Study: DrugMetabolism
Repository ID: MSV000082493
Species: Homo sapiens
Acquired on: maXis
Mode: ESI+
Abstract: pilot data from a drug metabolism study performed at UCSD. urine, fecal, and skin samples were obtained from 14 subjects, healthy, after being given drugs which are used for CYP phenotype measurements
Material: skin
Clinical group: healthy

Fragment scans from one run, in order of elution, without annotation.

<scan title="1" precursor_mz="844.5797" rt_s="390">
<mz_values>117.0875 157.1013 177.1145 186.1221 215.1512 253.8550 302.2198 331.2128 331.7279 389.2437 445.2683 448.2982 505.3374 561.3510 563.3793 621.4198 679.4553 794.0748 795.5414 841.4794 841.5798 841.6746 841.9098 842.1036 842.2421 842.5888 842.9390 844.5804</mz_values>
<intensity_values>2 2 1 2 1 1 1 2 2 2 1 2 1 1 1 2 2 1 2 1 5 2 4 6 4 5 1 100</intensity_values>
</scan>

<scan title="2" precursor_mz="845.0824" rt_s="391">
<mz_values>117.0862 157.1119 158.1245 166.1254 175.1321 186.1201 215.1472 233.1710 244.1673 273.1844 302.2073 389.2513 447.2877 505.3503 563.3815 621.4058 677.4556 680.4647 840.6594 841.5845 841.9193 842.1033 842.2419 842.5973 843.0973 843.4415 843.5699 845.0829</mz_values>
<intensity_values>3 3 1 2 2 2 3 1 1 2 1 1 1 2 1 1 1 1 1 3 4 4 5 8 2 1 20 100</intensity_values>
</scan>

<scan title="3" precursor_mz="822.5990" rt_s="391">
<mz_values>87.0379 99.0754 101.0913 108.0828 115.0715 117.0866 137.1039 157.1187 159.1353 166.1247 175.1320 195.1460 204.1552 215.1638 224.1694 233.1749 262.1967 291.2140 292.2225 320.2355 320.7461 337.1055 349.2556 367.2674 465.3523 483.3506 541.3973 599.4314</mz_values>
<intensity_values>21 25 20 47 20 70 16 16 14 32 100 15 44 9 27 70 50 43 14 14 11 9 11 12 13 11 12 11</intensity_values>
</scan>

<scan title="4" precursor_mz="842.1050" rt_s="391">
<mz_values>101.0897 115.0717 117.0886 157.1015 175.1324 186.1241 215.1454 233.1724 244.1663 387.2328 389.2496 411.3619 447.3023 505.3451 563.3773 608.8828 621.4255 677.4330 679.4711 737.5068 783.8723 784.2059 784.4715 784.5617 795.5436 795.5869 839.6368 842.1069</mz_values>
<intensity_values>28 29 52 49 53 23 24 51 38 27 44 20 27 28 24 21 46 19 28 21 43 24 24 24 20 24 46 100</intensity_values>
</scan>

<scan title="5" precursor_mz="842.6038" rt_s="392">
<mz_values>99.0754 101.0918 117.0869 157.1224 175.1312 186.1237 195.1473 215.1408 262.1982 273.1859 331.2084 337.1053 369.2551 447.2888 505.3148 525.3642 621.3885 621.4201 679.4612 737.4971 783.8669 784.2006 784.5410 795.5412 839.6376 840.6592 841.0849 842.6055</mz_values>
<intensity_values>23 25 35 25 79 51 24 27 26 30 30 34 22 56 26 26 26 27 23 28 37 46 50 32 23 36 52 100</intensity_values>
</scan>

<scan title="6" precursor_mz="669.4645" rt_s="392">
<mz_values>108.0826 116.0744 137.1023 157.1002 157.1263 166.1306 175.1340 195.8045 196.1353 204.1602 214.1516 233.1723 243.1723 280.1950 309.2793 325.1976 326.2113 331.2333 365.1359 382.2288 388.2992 603.4084 665.5676 666.5892 666.9836 667.4913 667.5524 669.4662</mz_values>
<intensity_values>10 5 16 11 9 5 7 15 6 5 7 9 7 4 4 19 5 5 11 5 4 4 11 16 6 8 12 100</intensity_values>
</scan>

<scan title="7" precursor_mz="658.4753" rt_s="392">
<mz_values>81.0271 115.1086 117.0850 163.1145 173.1505 174.1411 175.1296 185.1351 191.1651 214.1537 227.1294 231.1625 231.1944 232.2001 243.1745 272.1999 337.1100 347.2758 348.2856 371.2489 383.1429 395.3724 487.3209 495.2675 520.3092 551.3216 607.3893 655.4860</mz_values>
<intensity_values>37 26 37 10 66 15 15 35 13 100 12 10 19 12 21 11 11 14 10 12 14 12 11 16 11 14 32 12</intensity_values>
</scan>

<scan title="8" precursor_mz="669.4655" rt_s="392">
<mz_values>115.1142 117.0875 118.0860 157.1204 166.1260 173.1510 175.1315 185.1196 195.1498 214.1566 224.1670 233.1730 253.1636 270.2840 325.1964 365.1356 369.2589 423.3632 429.2819 658.7864 665.5604 666.5334 666.5750 667.0026 667.4872 667.5584 667.7817 669.4661</mz_values>
<intensity_values>2 4 2 2 2 4 4 3 4 3 2 5 2 2 2 4 2 3 3 2 3 2 5 2 4 10 3 100</intensity_values>
</scan>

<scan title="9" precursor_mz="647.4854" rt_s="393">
<mz_values>99.0781 115.1086 117.0865 118.0904 173.1189 173.1536 175.1274 233.1738 291.2189 311.2895 337.1048 338.1107</mz_values>
<intensity_values>5 22 23 6 5 11 7 9 6 4 100 9</intensity_values>
</scan>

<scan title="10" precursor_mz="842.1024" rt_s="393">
<mz_values>87.0395 115.0715 117.0873 157.1195 175.1302 186.1186 233.1618 244.1663 264.1823 291.2151 447.2946 505.3339 525.3582 563.3738 564.3770 621.3935 623.4163 679.4551 680.4680 737.5081 738.5043 783.5402 783.8654 784.2075 795.5303 833.7819 839.6608 842.0977</mz_values>
<intensity_values>23 24 72 23 31 36 20 33 42 29 39 66 26 44 24 27 20 27 21 31 27 32 44 27 21 20 100 88</intensity_values>
</scan>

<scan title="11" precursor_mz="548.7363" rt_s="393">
<mz_values>87.0387 97.0564 99.0753 101.0545 101.0916 108.0828 115.0745 117.0863 137.1042 151.0908 157.1023 157.1220 166.1196 167.1293 175.1295 176.1342 177.0563 195.1494 199.1653 204.1529 233.1738 291.2266 294.2245 337.1109 472.3098 487.3786 528.7531 541.4013</mz_values>
<intensity_values>12 11 28 8 21 100 19 71 37 8 8 23 13 9 49 8 8 8 8 19 13 10 9 15 8 8 9 8</intensity_values>
</scan>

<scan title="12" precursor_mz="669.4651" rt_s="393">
<mz_values>108.0820 115.1087 117.0879 173.1567 175.1307 185.1453 195.7993 196.1331 214.1554 215.1527 233.1736 234.8459 243.1773 272.1913 284.2546 301.2085 302.2040 309.2789 325.2042 352.1610 365.1351 423.3559 665.5443 666.5663 666.9950 667.4907 667.5529 669.4656</mz_values>
<intensity_values>2 4 2 2 2 1 1 1 3 2 1 1 2 2 1 1 1 1 1 1 2 1 1 5 3 7 3 100</intensity_values>
</scan>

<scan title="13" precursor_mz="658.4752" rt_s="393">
<mz_values>81.0249 99.0744 101.0944 111.0799 115.1075 117.0873 173.1515 174.1550 175.1344 185.1331 191.1673 214.1546 231.1964 232.2001 234.1700 243.1739 272.1966 289.2382 301.2200 301.7224 313.1935 347.2838 371.2441 387.2647 445.3190 495.2540 543.3918 622.0225</mz_values>
<intensity_values>54 10 9 8 88 60 89 12 28 42 11 100 37 10 9 37 23 9 11 11 9 8 12 9 13 20 8 8</intensity_values>
</scan>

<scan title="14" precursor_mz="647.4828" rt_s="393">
<mz_values>115.0725 115.1076 117.0866 118.0924 173.1496 174.1463 175.1331 203.1658 231.1980 233.1732 291.2184 337.1040 338.1063</mz_values>
<intensity_values>9 21 34 5 21 7 32 6 7 10 9 100 11</intensity_values>
</scan>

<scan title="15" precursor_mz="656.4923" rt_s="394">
<mz_values>81.0276 115.1072 117.0891 173.1509 175.1308 185.1327 214.1545 231.1975 233.1733 243.1748 272.2017 272.7016 289.2351 291.2129 311.2255 330.2357 337.1028 338.1090 339.1131 340.1089 411.3617 427.3025 445.3118 487.3237 543.3921 563.3538 601.4374 619.4413</mz_values>
<intensity_values>9 69 30 100 25 70 71 32 28 60 21 9 10 8 12 12 14 12 16 8 13 9 10 9 8 8 9 15</intensity_values>
</scan>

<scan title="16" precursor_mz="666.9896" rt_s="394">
<mz_values>99.0778 108.0820 115.1088 117.0872 173.1508 175.1309 214.1554 231.1957 233.1728 243.1782 272.2001 272.7026 291.2122 325.1907 327.0741 365.1369 495.3199 496.2697 504.3770 551.3278 552.3312 607.3987 608.3943 609.4099 663.4610 664.4701 665.4379 666.9930</mz_values>
<intensity_values>36 81 27 100 37 60 47 51 24 41 39 25 28 24 26 32 24 42 24 89 46 41 63 33 82 39 26 54</intensity_values>
</scan>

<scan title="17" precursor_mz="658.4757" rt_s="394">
<mz_values>81.0269 99.0747 101.0920 102.0927 115.1076 117.0882 173.1521 174.1560 175.1306 185.1322 197.1148 214.1557 231.1953 232.2002 233.1757 243.1745 272.1961 272.7006 289.2331 290.2291 291.2087 301.2187 371.2446 387.2760 429.2784 501.3443 601.4236 607.3865</mz_values>
<intensity_values>28 5 9 6 39 23 100 16 15 54 5 89 30 7 7 29 12 7 9 6 5 16 5 5 11 6 5 9</intensity_values>
</scan>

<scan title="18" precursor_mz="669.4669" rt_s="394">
<mz_values>81.0246 115.1066 117.0880 137.1049 157.1250 173.1518 175.1288 185.1336 214.1568 233.1753 243.1772 249.2050 272.1923 283.1348 325.1919 330.2368 365.1360 543.3785 658.4517 665.5610 666.5732 666.9811 667.4926 667.5481 667.6968 669.4648</mz_values>
<intensity_values>1 2 3 1 1 4 1 2 3 1 1 1 2 1 1 2 2 1 1 2 2 3 4 2 1 100</intensity_values>
</scan>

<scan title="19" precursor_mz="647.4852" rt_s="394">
<mz_values>87.0403 99.0762 101.0924 108.0815 115.0715 115.1086 116.1107 117.0876 118.0878 157.1288 159.1313 166.1267 173.1521 174.1417 175.1302 176.1323 203.1655 231.1934 233.1744 291.2134 292.2144 337.1043 338.1101 542.4016 645.4605</mz_values>
<intensity_values>4 10 15 6 8 27 6 79 8 4 5 4 44 4 60 6 5 9 33 13 7 100 22 4 6</intensity_values>
</scan>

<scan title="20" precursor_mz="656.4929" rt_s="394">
<mz_values>81.0253 115.1083 117.0862 135.0993 173.1516 174.1557 175.1314 175.1508 185.1329 203.1629 214.1533 231.1921 232.1969 233.1739 243.1754 272.1950 301.2196 311.2116 338.1053 349.2564 371.2379 405.3136 427.3075 429.2858 487.3199 543.3780 601.4280 636.6418</mz_values>
<intensity_values>10 54 36 7 100 14 8 6 33 5 47 38 6 12 50 20 7 6 11 8 12 6 6 7 14 8 7 6</intensity_values>
</scan>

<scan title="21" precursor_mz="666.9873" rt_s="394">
<mz_values>81.0229 99.0761 101.0943 108.0820 115.1056 117.0855 173.1521 175.1335 214.1546 231.1954 233.1738 309.2258 365.1367 429.2829 439.1985 495.2653 496.2771 551.3217 552.3242 607.3857 608.3934 658.9807 663.4576 663.5231 664.4491 664.5513 665.4583 666.9893</mz_values>
<intensity_values>20 27 20 24 48 65 41 43 100 24 26 24 41 23 25 45 20 35 30 45 24 36 46 25 43 19 24 96</intensity_values>
</scan>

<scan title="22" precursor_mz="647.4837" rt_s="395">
<mz_values>101.0910 115.0711 115.1077 116.1121 117.0876 118.0906 145.1208 157.1215 173.1514 174.1390 175.1308 176.1355 231.1923 233.1739 234.1772 291.2150 337.1060 338.1086 349.2576 407.2887 408.3075 465.3463</mz_values>
<intensity_values>9 9 71 9 100 9 5 6 68 5 53 6 7 33 6 18 73 10 8 4 4 5</intensity_values>
</scan>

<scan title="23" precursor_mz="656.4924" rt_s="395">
<mz_values>81.0261 115.1082 116.1114 117.0869 173.1516 174.1584 175.1337 185.1339 214.1531 215.1576 231.1952 232.1970 233.1757 243.1748 272.1974 272.6961 301.2228 311.2192 313.1972 330.2397 337.1033 371.2408 387.2771 429.2831 485.3418 487.3192 653.5385 654.5970</mz_values>
<intensity_values>46 95 8 27 100 16 18 60 51 9 27 11 19 31 32 7 12 15 8 12 11 12 10 19 9 8 8 9</intensity_values>
</scan>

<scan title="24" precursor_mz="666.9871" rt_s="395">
<mz_values>101.0921 115.0670 115.1081 117.0867 173.1534 174.1588 175.1331 204.1515 214.1545 231.1966 233.1784 234.1735 243.1820 272.2016 330.7414 365.1349 495.2681 497.2844 551.3251 552.3446 553.3394 607.3971 608.3995 663.4601 663.5045 663.5545 664.4503 666.9854</mz_values>
<intensity_values>56 24 60 83 65 26 36 22 39 20 21 20 32 41 25 25 47 22 34 24 25 81 40 54 29 40 47 100</intensity_values>
</scan>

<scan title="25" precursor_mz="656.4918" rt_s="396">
<mz_values>81.0259 115.1080 117.0871 173.1518 174.1537 175.1311 185.1339 214.1543 215.1589 231.1952 232.1950 233.1762 243.1755 272.1971 272.6971 289.2405 291.2102 301.2172 313.1971 330.2400 338.1073 359.2597 369.2605 371.2374 427.2981 429.2854 445.3172 485.3453</mz_values>
<intensity_values>33 54 32 100 10 12 55 73 6 29 5 15 63 29 9 10 6 9 6 8 6 7 8 7 8 9 9 6</intensity_values>
</scan>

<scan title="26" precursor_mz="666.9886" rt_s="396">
<mz_values>81.0246 99.0766 115.1083 117.0879 137.1049 173.1516 175.1326 185.1341 214.1537 231.1940 243.1750 272.1905 301.2204 325.1934 365.1355 366.1325 429.2841 495.2675 496.2643 551.3236 562.3748 607.3875 608.3999 656.5059 663.4475 664.4718 665.4442</mz_values>
<intensity_values>22 19 46 23 34 100 32 35 55 21 27 15 16 18 27 15 25 59 19 37 15 29 26 15 32 41 14</intensity_values>
</scan>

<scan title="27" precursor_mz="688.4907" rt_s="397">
<mz_values>81.0236 99.0761 101.0911 108.0799 115.1081 116.1134 117.0865 137.1044 157.1210 166.1232 173.1519 175.1340 185.1356 195.1444 214.1522 233.1705 243.1754 272.6954 279.1996 283.2701 301.2262 301.7191 307.2488 311.2964 685.4310 685.5286 686.4377 686.8028</mz_values>
<intensity_values>27 24 15 31 72 15 100 16 34 30 76 55 17 19 39 19 60 31 14 38 19 14 19 18 27 17 28 46</intensity_values>
</scan>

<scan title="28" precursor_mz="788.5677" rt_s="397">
<mz_values>87.0387 99.0748 101.0903 108.0819 115.0714 117.0854 137.1042 157.1196 166.1286 175.1314 177.1174 186.1228 195.1464 215.1430 233.1753 244.1658 254.1786 273.1834 291.2109 389.2564 407.2986 447.3053 505.3314 563.3767 621.4070 737.5073 784.5370 784.8616</mz_values>
<intensity_values>25 35 32 27 52 100 60 38 28 83 20 26 42 37 67 33 25 39 21 23 21 30 26 21 30 22 68 37</intensity_values>
</scan>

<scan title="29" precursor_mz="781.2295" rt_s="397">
<mz_values>87.0388 99.0751 101.0917 108.0826 115.0719 117.0879 118.0904 137.1026 157.1196 159.1342 166.1282 175.1302 176.1311 195.1466 204.1544 224.1706 231.1612 233.1739 273.1966 291.2133 309.2114 407.3041 465.3393 523.3892 525.3500 533.3306 737.4972 779.6335</mz_values>
<intensity_values>29 31 19 26 19 100 14 23 38 10 23 43 7 19 17 17 11 54 8 19 9 8 8 8 11 7 7 18</intensity_values>
</scan>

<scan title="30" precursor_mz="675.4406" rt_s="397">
<mz_values>87.0321 99.0775 108.0832 115.0733 115.1097 117.0867 119.0942 137.1034 146.1081 173.1077 175.1311 199.1696 203.1670 231.1974 233.1809 249.0615 252.1925 337.1053 361.7527 365.1356 366.1379 407.3694 429.2447 447.2923 671.4916 671.9804 673.4574 673.4945</mz_values>
<intensity_values>4 6 11 10 9 7 4 5 6 5 18 4 9 4 8 5 5 48 4 100 18 6 4 4 5 5 4 7</intensity_values>
</scan>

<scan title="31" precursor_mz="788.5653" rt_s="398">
<mz_values>87.0389 99.0749 101.0910 108.0816 115.0701 117.0874 137.1025 157.1195 166.1263 175.1310 195.1482 195.8038 206.1380 215.1479 233.1730 235.1618 244.1654 254.1803 273.1903 317.8907 485.8366 505.3334 514.3538 563.3839 621.4173 784.5480 785.2145 785.6056</mz_values>
<intensity_values>25 27 25 31 60 83 46 22 83 100 41 34 24 39 40 25 22 32 36 25 29 35 24 28 33 41 24 28</intensity_values>
</scan>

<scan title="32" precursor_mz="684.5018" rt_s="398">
<mz_values>99.0781 108.0816 115.0711 115.1034 117.0856 137.1057 157.1222 173.1526 175.1318 185.1247 195.1481 204.1482 215.1448 233.1742 241.2012 264.9977 272.1993 283.2627 307.2636 337.1056 338.1037 339.1123 365.1311 366.1405 367.1510 665.6105 681.5702 684.5037</mz_values>
<intensity_values>21 41 29 14 63 13 23 22 100 13 19 14 13 60 14 13 34 21 22 21 16 24 15 18 23 12 12 19</intensity_values>
</scan>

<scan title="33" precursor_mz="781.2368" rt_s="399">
<mz_values>87.0397 99.0753 101.0919 108.0802 115.0715 117.0866 118.0913 137.1047 157.1216 166.1241 173.1178 175.1305 176.1337 186.1257 195.1459 204.1512 233.1731 291.2218 292.2234 349.2586 367.2668 408.2761 467.3035 471.7863 581.4254 583.4084 715.5215 779.5903</mz_values>
<intensity_values>27 31 45 23 57 100 14 39 36 53 14 94 9 13 21 27 94 26 10 19 13 13 11 10 11 9 12 10</intensity_values>
</scan>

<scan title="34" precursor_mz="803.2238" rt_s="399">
<mz_values>115.0696 117.0871 137.1037 157.1166 174.0679 175.1348 195.1469 233.1775 234.1850 247.8268 322.2042 331.2229 364.2712 409.2671 438.2912 465.3415 496.3244 524.3428 563.3855 621.4099 679.4655 737.5111 795.5388 799.6295 801.2465 801.5537 801.6198 803.2172</mz_values>
<intensity_values>9 10 5 7 6 9 9 18 5 5 5 7 5 6 6 7 5 5 5 5 5 4 5 8 6 13 5 100</intensity_values>
</scan>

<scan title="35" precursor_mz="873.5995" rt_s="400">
<mz_values>133.0861 157.1221 175.1307 186.1170 215.1514 217.1064 273.1844 293.2348 301.1936 331.2102 389.2553 447.3058 505.3318 523.3800 621.4109 737.5032 738.5295 810.1882 862.6287 869.6440 869.6899 870.1310 870.6274 870.6740 871.1238 871.6235 872.0831 873.6011</mz_values>
<intensity_values>2 2 2 2 2 2 2 2 2 2 3 2 2 2 3 2 2 2 2 3 3 2 2 2 10 12 3 100</intensity_values>
</scan>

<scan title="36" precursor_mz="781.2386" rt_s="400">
<mz_values>81.0645 83.0782 87.0367 99.0764 101.0906 108.0804 115.0705 117.0883 137.1024 157.1199 159.1359 166.1286 175.1313 176.1384 191.0242 195.1480 204.1534 233.1742 234.1699 291.2168 349.2660 367.2691 407.2973 425.3074 483.3514 541.3962 778.5805 779.6209</mz_values>
<intensity_values>8 6 13 15 24 26 23 61 27 10 10 24 100 9 5 13 12 65 7 22 13 9 9 8 6 10 5 9</intensity_values>
</scan>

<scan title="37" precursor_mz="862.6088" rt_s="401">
<mz_values>99.0768 101.0934 117.0871 157.0964 175.1297 186.1217 214.1344 215.1432 233.1747 244.1650 273.1868 302.2102 331.2233 360.2494 389.2552 389.7796 447.2936 505.3329 563.3782 621.4238 679.4679 737.5072 795.5435 803.5423 858.5717 859.0811 859.5801 860.0835</mz_values>
<intensity_values>36 26 36 20 56 88 26 93 34 55 97 27 36 21 36 24 37 42 49 27 44 28 57 22 41 100 68 22</intensity_values>
</scan>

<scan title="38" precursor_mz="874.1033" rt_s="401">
<mz_values>117.0904 173.1131 186.1205 252.1497 273.1790 371.2422 387.2392 389.2473 447.2971 505.3584 561.4942 563.3438 564.3812 572.8567 619.4094 679.4542 737.4959 737.5315 794.5388 854.5961 863.6248 870.2215 870.6148 871.1202 871.6260 872.1260 872.5947 874.1014</mz_values>
<intensity_values>2 2 1 1 1 1 1 1 3 2 2 2 2 1 2 5 2 2 2 2 2 1 3 6 6 6 21 100</intensity_values>
</scan>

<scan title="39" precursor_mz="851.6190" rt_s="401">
<mz_values>87.0398 99.0764 101.0921 108.0815 117.0884 137.1038 157.1212 159.1359 166.1264 173.1177 175.1308 176.1353 204.1508 233.1738 234.1676 253.1858 262.1924 291.2138 291.7198 320.2389 329.2467 349.2589 350.2564 367.2675 407.3013 425.3044 483.3474 599.4331</mz_values>
<intensity_values>16 42 22 22 50 22 14 9 21 10 100 13 32 59 10 15 20 36 10 11 16 18 9 9 10 12 14 12</intensity_values>
</scan>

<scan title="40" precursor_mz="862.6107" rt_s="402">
<mz_values>81.0260 99.0751 101.0909 115.0700 117.0854 157.1194 175.1319 186.1214 215.1447 233.1742 244.1646 272.1790 273.1869 302.2080 302.7116 331.2309 360.2527 389.2471 447.2914 505.3399 563.3729 621.4115 677.4432 679.4582 737.5043 858.5745 859.0818 859.5826</mz_values>
<intensity_values>25 23 28 30 44 46 57 59 74 36 87 21 73 56 21 41 23 35 59 33 26 25 24 34 37 96 100 66</intensity_values>
</scan>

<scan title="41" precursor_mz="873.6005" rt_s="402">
<mz_values>101.0939 175.1379 186.1252 244.1610 273.1829 302.2138 302.7140 360.2514 369.2581 425.3032 441.3004 447.2878 476.8492 563.3837 621.4349 677.4554 679.4602 795.5484 855.5795 862.6129 862.6545 863.1162 869.6339 870.1229 870.6104 871.1266 871.6209 873.5986</mz_values>
<intensity_values>1 1 1 1 1 2 1 1 1 1 1 2 1 3 1 1 1 2 1 1 1 1 1 2 1 8 9 100</intensity_values>
</scan>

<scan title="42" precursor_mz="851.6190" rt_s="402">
<mz_values>87.0380 99.0757 101.0923 108.0830 115.0690 117.0878 137.1050 157.1194 159.1414 166.1255 173.1134 175.1305 195.1549 204.1526 229.1427 233.1735 251.1879 262.1958 291.2176 320.2398 347.2436 349.2577 425.3081 426.3143 465.3473 483.3572 541.3913 847.5557</mz_values>
<intensity_values>49 16 33 27 22 72 20 43 15 68 16 100 14 91 17 57 17 47 72 35 19 22 23 14 17 14 17 13</intensity_values>
</scan>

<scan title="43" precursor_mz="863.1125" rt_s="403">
<mz_values>99.0763 101.0929 115.0713 117.0877 157.1194 175.1320 186.1232 214.1378 215.1436 233.1748 244.1649 273.1857 302.2095 302.7113 331.2272 360.2546 389.2577 447.2958 505.3360 563.3764 621.4150 679.4594 680.4639 737.5001 795.5469 853.5861 859.0778 859.5811</mz_values>
<intensity_values>35 27 25 63 49 68 39 23 79 58 71 100 56 18 43 28 32 42 35 44 47 39 27 36 31 21 53 53</intensity_values>
</scan>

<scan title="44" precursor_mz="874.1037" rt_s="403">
<mz_values>87.0395 115.0706 157.0997 186.1240 215.1463 273.1898 302.2104 447.2933 505.3376 563.3698 564.3972 621.4232 679.4542 737.4997 738.4971 795.1611 795.5539 853.5635 862.6155 866.5903 870.1042 870.6130 871.1223 871.2584 871.6273 872.1171 872.5923 874.1024</mz_values>
<intensity_values>1 1 2 1 1 1 1 1 2 1 1 2 2 3 1 1 1 1 1 1 1 1 7 1 7 6 9 100</intensity_values>
</scan>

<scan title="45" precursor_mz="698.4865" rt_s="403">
<mz_values>115.0847 186.1222 233.1700 247.8297 267.1785 302.2103 325.2227 337.1020 379.2471 380.2462 390.2632 397.2792 408.7636 409.2739 409.7715 438.2737 445.2749 447.2925 504.3221 505.3326 554.3743 583.8998 695.5494 695.5934 696.5092 696.6097 696.8063 698.4861</mz_values>
<intensity_values>4 5 7 10 8 7 4 4 6 4 5 4 5 5 4 4 4 5 4 7 10 4 4 4 4 5 4 100</intensity_values>
</scan>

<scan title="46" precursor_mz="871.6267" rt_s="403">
<mz_values>99.0737 175.1303 186.1262 197.1102 215.1494 244.1625 273.1905 301.1911 302.7099 322.2458 447.2989 504.3090 505.3322 534.8871 563.3788 564.3889 621.4152 679.4550 680.4633 737.4988 795.5411 828.0027 853.6008 864.1061 868.6954 869.1441 869.5715 871.6188</mz_values>
<intensity_values>49 98 38 33 68 51 40 44 33 37 60 42 99 43 60 45 71 75 67 72 77 37 80 43 37 38 45 100</intensity_values>
</scan>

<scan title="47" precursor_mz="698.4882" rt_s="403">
<mz_values>81.0256 99.0755 101.0886 117.0890 173.1525 186.1262 231.1937 233.1822 247.8293 267.1760 272.1988 273.1794 306.2124 380.2501 409.2742 409.7714 447.2920 448.2926 467.3112 496.3202 505.3333 525.3501 641.9547 687.4943 695.9971 696.1161 696.5109 698.4886</mz_values>
<intensity_values>4 6 3 8 4 3 5 5 11 11 4 5 4 6 9 4 4 3 5 3 3 3 3 3 11 4 9 100</intensity_values>
</scan>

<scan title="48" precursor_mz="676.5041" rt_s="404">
<mz_values>115.0752 115.1078 117.0869 118.0952 173.1519 175.1298 233.1746 337.1047 338.1101 365.1373 366.1371 367.1386</mz_values>
<intensity_values>5 14 21 5 17 13 18 53 7 100 20 6</intensity_values>
</scan>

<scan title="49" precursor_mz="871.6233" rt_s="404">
<mz_values>117.0901 157.1020 159.1354 175.1278 186.1238 206.1313 215.1447 233.1705 244.1677 273.1860 302.2047 331.2248 447.2844 505.3309 534.3690 563.3766 621.4067 677.4465 679.4598 737.5037 738.5106 795.5438 796.5633 852.5831 853.5959 854.5911 862.5931 871.6277</mz_values>
<intensity_values>18 13 14 28 38 15 24 33 18 43 15 21 32 25 15 41 35 24 64 39 16 50 15 12 16 12 27 100</intensity_values>
</scan>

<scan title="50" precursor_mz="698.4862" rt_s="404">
<mz_values>115.1078 117.0882 173.1526 175.1327 185.1321 214.1546 233.1707 247.8262 267.1774 273.1861 323.2623 331.2058 351.2198 409.2667 438.2833 447.2937 467.3176 467.8044 487.3250 496.3280 496.8198 525.8517 687.4976 689.9149 695.5781 696.0078 696.5128 698.4870</mz_values>
<intensity_values>2 3 4 2 2 5 2 2 3 2 2 2 2 3 2 3 3 3 2 3 1 2 1 1 2 8 4 100</intensity_values>
</scan>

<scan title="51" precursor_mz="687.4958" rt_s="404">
<mz_values>81.0268 87.0387 99.0781 101.0897 108.0825 115.0695 115.1074 116.1094 117.0869 137.1036 157.1187 166.1245 173.1135 173.1523 174.1546 175.1309 185.1362 214.1537 231.1900 233.1750 243.1760 272.6996 273.1849 330.2349 429.2831 503.3610 505.3364 685.4336</mz_values>
<intensity_values>14 11 14 13 33 11 36 7 68 18 15 21 15 100 11 73 21 48 11 22 24 15 10 9 8 8 8 17</intensity_values>
</scan>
